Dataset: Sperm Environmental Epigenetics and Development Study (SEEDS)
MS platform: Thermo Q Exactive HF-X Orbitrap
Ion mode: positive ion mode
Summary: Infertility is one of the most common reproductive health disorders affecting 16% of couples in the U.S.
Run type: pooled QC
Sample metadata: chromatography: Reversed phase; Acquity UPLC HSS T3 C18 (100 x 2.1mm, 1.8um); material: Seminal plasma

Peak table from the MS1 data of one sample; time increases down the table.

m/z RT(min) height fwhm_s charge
157.0837 4.59 4.8e7 5 1
235.5815 4.61 6.6e7 4 2
116.0707 4.63 1.1e8 14 1
343.6300 4.66 3.2e7 4 -
229.1547 4.68 1.2e9 12 1
116.0707 4.68 1.2e8 7 1
445.2167 4.68 1.1e8 4 2
276.1805 4.68 5.7e7 4 -
452.5808 4.73 1.2e8 5 -
251.1366 4.73 4.5e7 13 1
517.2506 4.78 5.8e8 6 -
517.0002 4.78 5.6e8 6 -
188.0707 4.80 4.0e7 4 -
116.9859 4.82 3.0e7 16 -
399.8669 4.85 5.6e8 4 -
599.2970 4.85 1.4e8 4 -
181.0720 4.91 1.6e8 4 -
246.1699 4.96 6.6e8 6 1
293.1130 4.98 4.7e7 4 -
261.1444 5.04 1.1e8 6 -
116.9860 5.04 3.2e7 15 -
592.2892 5.06 5.4e7 6 -
164.9846 5.13 3.3e7 63 -
642.7291 5.16 7.9e7 8 -
642.9294 5.16 7.3e7 8 -
535.7754 5.16 5.2e7 6 3
642.5287 5.16 5.1e7 8 -
535.9424 5.16 4.7e7 8 -
643.1298 5.16 4.5e7 8 -
535.6084 5.16 3.0e7 6 2
460.2409 5.21 3.9e8 6 2
460.4912 5.21 3.7e8 6 -
523.2494 5.23 3.0e7 4 -
261.1444 5.26 4.9e8 6 -
652.8223 5.28 9.3e7 6 -
590.0313 5.31 2.4e8 5 -
589.7809 5.31 2.0e8 5 2
786.3726 5.31 4.5e7 9 -
497.0636 5.43 6.7e8 5 -
621.0777 5.43 5.4e8 5 -
496.8640 5.43 5.3e8 5 -
497.2633 5.43 4.5e8 6 -
620.8276 5.43 4.4e8 5 2
497.4635 5.43 2.2e8 6 -
621.5783 5.43 1.9e8 6 -
827.7682 5.43 8.9e7 6 -
180.0655 5.43 8.1e7 5 -
105.0336 5.43 5.3e7 5 -
202.0474 5.46 5.5e7 5 -
648.3349 5.46 3.2e7 9 -
584.0686 5.49 9.3e7 4 -
420.2222 5.51 7.1e7 4 -
422.2013 5.53 4.4e7 6 1
487.2513 5.56 9.8e8 4 2
384.6891 5.56 2.0e8 4 2
384.9398 5.56 1.7e8 4 -
512.5835 5.56 1.3e8 4 3
149.0123 5.58 3.0e7 6 -
149.0123 5.65 3.1e7 14 -
116.9860 5.65 3.0e7 10 -
480.2435 5.71 1.1e9 4 -
502.6698 5.75 3.0e8 5 -
628.0855 5.75 3.0e8 5 2
627.8351 5.75 2.4e8 5 2
502.4695 5.75 2.4e8 5 -
502.8701 5.75 2.1e8 5 -
503.0704 5.75 1.0e8 5 -
533.0405 5.80 1.9e8 6 -
532.7900 5.80 1.8e8 6 2
710.0507 5.80 5.0e7 5 3
533.5416 5.80 5.0e7 6 -
670.5825 5.88 8.2e7 6 2
670.3320 5.88 5.8e7 6 2
536.6674 5.88 3.6e7 6 -
536.8677 5.88 2.9e7 6 -
487.5883 5.93 7.0e8 6 3
601.3196 5.93 1.6e8 4 1
511.2679 5.93 3.2e7 9 -
602.6121 5.98 3.0e7 5 -
195.0878 6.03 2.2e8 5 -
149.0123 6.03 3.6e7 22 -
116.9860 6.03 3.4e7 27 -
341.6794 6.08 1.5e8 4 -
263.1389 6.10 3.3e8 27 1
302.1959 6.15 3.3e8 6 1
583.3008 6.15 1.9e8 5 -
583.0502 6.15 1.5e8 5 2
583.8021 6.15 5.8e7 5 -
540.0481 6.15 3.7e7 5 -
539.7973 6.15 3.5e7 5 2
554.6795 6.18 3.9e8 6 -
554.8799 6.18 3.0e8 6 -
554.4792 6.18 2.5e8 6 -
693.0976 6.18 2.2e8 6 2
462.4005 6.18 1.9e8 6 -
555.0803 6.18 1.7e8 6 -
692.8471 6.18 1.4e8 6 2
462.2335 6.18 1.3e8 6 3
555.2807 6.18 7.4e7 6 -
149.0123 6.28 3.7e7 6 -
583.5472 6.36 3.4e7 8 -
612.3395 6.39 1.6e8 5 -
612.0890 6.39 1.3e8 6 2
149.0123 6.46 3.9e7 16 -
776.3969 6.54 5.8e7 5 2
621.5192 6.54 4.2e7 5 -
776.1463 6.54 3.7e7 5 2
149.0121 6.54 3.5e7 6 -
621.1183 6.54 3.2e7 5 -
260.1856 6.68 2.4e8 5 1
683.6020 6.68 3.5e7 5 -
457.6856 6.81 4.0e7 5 -
149.0123 6.86 4.4e7 10 -
164.9845 6.91 4.0e7 127 -
116.9860 6.91 3.5e7 13 -
849.1706 7.02 5.3e7 5 2
679.5376 7.02 3.8e7 5 -
545.7676 7.04 1.3e8 5 2
849.4217 7.04 5.7e7 5 -
732.8703 7.04 3.6e7 5 2
848.9201 7.04 3.1e7 5 -
396.2745 7.12 3.8e7 5 -
417.2112 7.15 5.7e7 5 -
149.0123 7.17 4.6e7 9 -
738.0496 7.23 1.1e8 5 -
737.8829 7.23 8.8e7 5 3
738.3832 7.23 5.9e7 5 -
632.7576 7.23 4.9e7 5 -
632.9008 7.23 4.5e7 5 -
632.6146 7.23 3.9e7 5 -
737.7160 7.23 3.7e7 5 1
885.4581 7.25 3.3e7 6 -
745.3871 7.28 3.6e7 6 -
506.2863 7.33 5.5e7 6 1
606.0616 7.33 3.1e7 8 -
149.0122 7.39 4.6e7 16 -
164.9845 7.39 4.0e7 14 -
116.9859 7.39 3.7e7 38 -
612.5144 7.54 2.0e8 6 -
612.7144 7.54 1.7e8 6 -
765.3912 7.54 1.5e8 6 2
765.6416 7.54 1.3e8 6 -
612.9148 7.54 1.0e8 6 -
740.9794 7.63 3.0e7 6 -
741.1798 7.63 3.0e7 6 -
508.3019 7.65 3.7e7 6 1
149.0122 7.68 4.6e7 14 -
612.7111 7.73 3.1e7 6 -
617.3215 7.76 2.6e8 6 1
617.5217 7.76 2.2e8 6 -
771.4001 7.76 1.5e8 6 2
617.1212 7.76 1.5e8 6 1
617.7221 7.76 1.4e8 6 -
771.1496 7.76 9.0e7 6 2
617.9225 7.76 6.0e7 6 -
149.0122 7.84 4.8e7 5 -
164.9845 7.84 4.1e7 25 -
149.0122 8.00 5.4e7 14 -
164.9845 8.10 4.4e7 11 -
286.2011 8.18 4.2e7 6 1
139.0730 8.31 3.2e7 17 -
365.1935 8.37 4.0e7 5 -
579.2870 8.47 3.0e8 6 -
723.8573 8.47 2.7e8 6 2
579.4872 8.47 2.4e8 6 -
579.0869 8.47 2.1e8 6 -
723.6068 8.47 1.7e8 6 2
579.6876 8.47 1.4e8 6 -
149.0122 8.52 5.8e7 27 -
149.0123 8.71 6.2e7 11 -
116.9860 8.71 4.4e7 33 -
139.0730 8.71 3.7e7 30 -
149.0123 8.79 6.6e7 8 -
205.0601 8.87 3.2e7 6 -
793.7900 8.95 9.7e7 9 1
793.5900 8.95 8.8e7 6 1
793.9902 8.95 7.4e7 9 -
794.1905 8.95 4.4e7 6 1
793.3896 8.95 4.2e7 10 1
393.2245 9.03 2.5e8 6 1
317.2110 9.03 1.4e8 6 1
353.2320 9.03 9.7e7 6 1
299.2004 9.03 8.2e7 6 1
335.2214 9.03 5.7e7 6 1
149.0122 9.15 6.5e7 24 -
164.9845 9.15 6.0e7 82 1
139.0730 9.15 3.9e7 21 -
116.9859 9.18 4.5e7 15 -
456.2414 9.23 3.5e7 7 1
395.2403 9.25 1.8e8 4 1
319.2266 9.25 1.1e8 4 1
301.2161 9.25 7.4e7 4 1
355.2477 9.25 6.9e7 4 1
337.2371 9.25 5.8e7 4 1
227.1253 9.28 7.8e7 6 1
195.0993 9.28 5.1e7 6 1
391.2090 9.35 2.5e8 6 1
351.2165 9.35 9.7e7 6 1
333.2059 9.35 6.8e7 6 1
315.1954 9.35 6.4e7 6 1
297.1848 9.35 3.5e7 6 -
149.0123 9.42 6.4e7 9 -
389.1934 9.50 3.4e7 25 1
391.2088 9.54 1.2e9 5 1
351.2163 9.54 1.1e9 5 1
333.2057 9.54 8.9e8 5 1
315.1953 9.54 8.1e8 5 1
297.1847 9.54 3.4e8 5 1
279.1742 9.54 5.5e7 5 1
261.1847 9.54 3.8e7 5 1
287.2003 9.54 3.4e7 5 1
231.1379 9.54 3.4e7 5 1
289.1796 9.54 3.3e7 5 1
407.1740 9.54 3.1e7 6 1
189.0910 9.54 3.0e7 5 -
273.1847 9.54 3.0e7 5 1
393.2246 9.60 3.0e8 5 1
317.2110 9.60 1.2e8 5 1
353.2321 9.60 1.1e8 5 1
335.2215 9.60 9.8e7 5 1
299.2004 9.60 5.6e7 5 -
164.9845 9.67 5.9e7 24 -
149.0123 9.70 7.2e7 9 1
139.0730 9.70 4.7e7 18 -
393.2246 9.77 3.7e8 6 1
317.2110 9.77 2.0e8 6 1
353.2320 9.77 1.4e8 6 1
299.2004 9.77 1.2e8 6 1
335.2214 9.77 9.0e7 6 1
273.1847 9.77 3.2e7 6 -
391.2090 9.79 9.2e7 7 1
351.2165 9.79 4.6e7 6 1
333.2059 9.79 3.1e7 7 1
393.2245 9.96 1.2e9 5 1
317.2110 9.96 8.7e8 5 1
335.2214 9.96 7.6e8 5 1
353.2320 9.96 7.4e8 5 1
299.2004 9.96 3.9e8 5 1
289.2160 9.96 8.4e7 5 1
349.2371 9.96 7.1e7 5 1
275.2004 9.96 6.8e7 5 1
263.2004 9.96 5.7e7 5 1
273.1847 9.96 4.9e7 5 1
271.2055 9.96 3.9e7 5 1
409.1897 9.96 3.5e7 6 1
291.1953 9.96 3.3e7 5 1
281.1898 9.96 3.2e7 5 1
395.2403 10.02 1.5e8 4 1
319.2266 10.02 8.9e7 4 -
301.2160 10.02 6.2e7 4 -
337.2371 10.02 4.5e7 4 -
355.2477 10.02 4.1e7 4 -
247.1692 10.07 5.4e7 4 -
323.1827 10.07 4.6e7 4 -
321.1671 10.07 3.4e7 7 -
263.1640 10.07 3.3e7 6 -
139.0730 10.12 5.3e7 21 -
149.0122 10.14 8.0e7 14 -
164.9845 10.16 5.7e7 115 -
393.2246 10.19 1.2e8 6 1
353.2321 10.19 5.3e7 6 1
317.2110 10.19 3.4e7 6 1
335.2214 10.19 3.2e7 6 1
371.1827 10.21 2.9e7 7 1
149.0122 10.29 7.7e7 8 -
139.0730 10.31 5.2e7 10 -
149.0122 10.34 7.8e7 16 -
405.2246 10.36 3.3e7 6 1
373.1983 10.39 9.3e8 6 1
333.2057 10.39 8.4e8 6 1
315.1953 10.39 6.0e8 4 1
297.1847 10.39 1.3e8 4 1
389.1633 10.39 4.3e7 7 1
351.2163 10.39 4.0e7 7 1
116.9859 10.46 5.0e7 36 -
417.2247 10.58 5.0e7 6 1
375.2141 10.63 2.5e8 6 1
335.2215 10.63 2.1e8 6 1
317.2110 10.63 9.2e7 6 1
299.2004 10.63 4.4e7 6 1
375.2141 10.81 4.3e8 4 1
335.2214 10.81 1.6e8 6 1
317.2110 10.81 1.4e8 6 1
299.2004 10.81 1.2e8 4 1
391.1790 10.81 3.3e7 4 1
149.0122 10.88 8.5e7 20 -
166.9849 10.88 3.0e7 12 -
139.0730 10.91 6.0e7 8 -
116.9859 10.96 4.9e7 15 -
419.2404 10.96 4.0e7 5 1
139.0731 11.22 6.1e7 12 -
349.1983 11.27 1.6e8 6 1
309.2058 11.27 7.4e7 6 -
291.1953 11.27 4.3e7 6 -
273.1847 11.27 3.7e7 6 -
351.2140 11.29 6.7e7 4 1
149.0122 11.34 8.8e7 23 -
349.1984 11.39 1.4e8 4 1
273.1848 11.39 7.1e7 4 1
291.1953 11.39 4.5e7 4 1
309.2059 11.39 3.7e7 4 1
116.9859 11.44 5.4e7 16 1
149.0123 11.52 9.6e7 12 -
116.9860 11.57 5.4e7 11 -
149.0123 11.67 9.6e7 6 -
166.9849 11.67 3.6e7 54 -
116.9859 11.83 5.7e7 23 -
375.2140 11.83 3.0e7 6 -
440.2464 11.85 3.0e7 5 -
228.1958 11.88 1.1e8 6 1
282.2038 11.88 1.0e8 6 1
250.1776 11.88 5.8e7 8 1
164.9845 11.90 4.6e7 18 -
118.1226 11.93 3.0e7 6 -
139.0731 11.96 6.7e7 8 -
373.1984 11.98 3.1e7 6 1
375.2140 12.01 1.2e8 6 1
317.2110 12.01 4.2e7 6 1
335.2214 12.01 3.3e7 6 1
149.0122 12.08 1.0e8 20 -
166.9849 12.08 4.0e7 18 -
118.1227 12.08 3.1e7 22 -
274.2739 12.11 3.3e7 5 -
377.2298 12.13 9.7e7 6 1
301.2161 12.13 3.4e7 6 1
337.2371 12.13 3.4e7 6 1
319.2266 12.13 3.0e7 6 1
375.2140 12.20 9.0e8 5 1
317.2110 12.20 4.9e8 5 1
335.2214 12.20 4.7e8 5 1
299.2004 12.20 3.3e8 5 1
281.1899 12.20 5.2e7 5 -
271.2055 12.20 3.4e7 5 -
349.2371 12.20 3.4e7 5 -
289.2160 12.20 3.1e7 5 -
265.2161 12.20 2.9e7 5 1
139.0730 12.31 7.4e7 12 -
116.9860 12.31 5.4e7 13 -
149.0122 12.34 9.3e7 8 -
118.1227 12.34 2.9e7 9 -
348.9899 12.36 3.8e7 5 1
377.2297 12.40 9.2e8 5 1
337.2371 12.40 4.7e8 5 1
319.2266 12.40 3.7e8 5 1
301.2160 12.40 3.7e8 5 1
333.2422 12.40 6.1e7 5 -
351.2527 12.40 6.1e7 5 -
291.2316 12.40 3.3e7 5 -
288.2896 12.45 9.3e7 5 1
398.2414 12.45 5.6e7 5 -
379.2454 12.49 6.5e7 4 -
303.2318 12.49 4.1e7 4 1
149.0122 12.52 1.0e8 7 -
166.9849 12.52 4.3e7 10 -
118.1227 12.52 3.2e7 7 -
139.0730 12.57 7.7e7 9 -
116.9860 12.57 5.5e7 11 -
149.0122 12.60 1.0e8 8 1
118.1227 12.60 3.2e7 9 -
288.2897 12.70 6.6e7 8 1
116.9860 12.75 5.7e7 12 -
249.1098 12.75 4.5e7 5 1
149.0122 12.80 9.4e7 9 -
149.0123 12.86 1.0e8 12 -
116.9860 12.86 5.5e7 15 -
166.9850 12.86 4.6e7 20 -
357.2035 12.93 1.6e8 5 1
317.2110 12.93 6.8e7 5 1
299.2004 12.93 5.9e7 5 1
149.0123 12.96 1.1e8 9 -
118.1227 12.96 3.4e7 12 -
239.1618 12.98 3.7e7 5 -
149.0123 13.06 1.0e8 6 -
149.0123 13.09 9.9e7 8 -
359.2192 13.11 6.5e7 6 1
116.9860 13.11 5.3e7 7 -
301.2162 13.11 4.1e7 6 1
149.0123 13.16 1.1e8 17 -
166.9850 13.16 4.7e7 18 -
139.0731 13.27 6.7e7 8 -
116.9860 13.37 4.9e7 14 -
118.1227 13.37 3.4e7 14 -
139.0731 13.40 8.0e7 9 -
249.1825 13.40 4.4e7 5 -
116.9860 13.42 5.5e7 33 -
316.3210 13.42 4.6e7 6 1
149.0123 13.48 1.0e8 16 -
249.1825 13.55 4.5e7 5 1
316.3210 13.63 5.2e7 6 1
139.0731 13.66 9.1e7 28 -
118.1227 13.66 3.6e7 17 -
116.9860 13.68 5.3e7 27 -
118.1227 13.81 3.7e7 11 -
139.0731 13.92 9.4e7 20 -
149.0123 14.18 8.8e7 6 -
139.0730 14.21 8.9e7 17 -
116.9860 14.21 4.4e7 39 -
335.1252 14.31 1.2e8 5 1
149.0123 14.31 8.5e7 11 -
301.1409 14.39 1.9e8 6 1
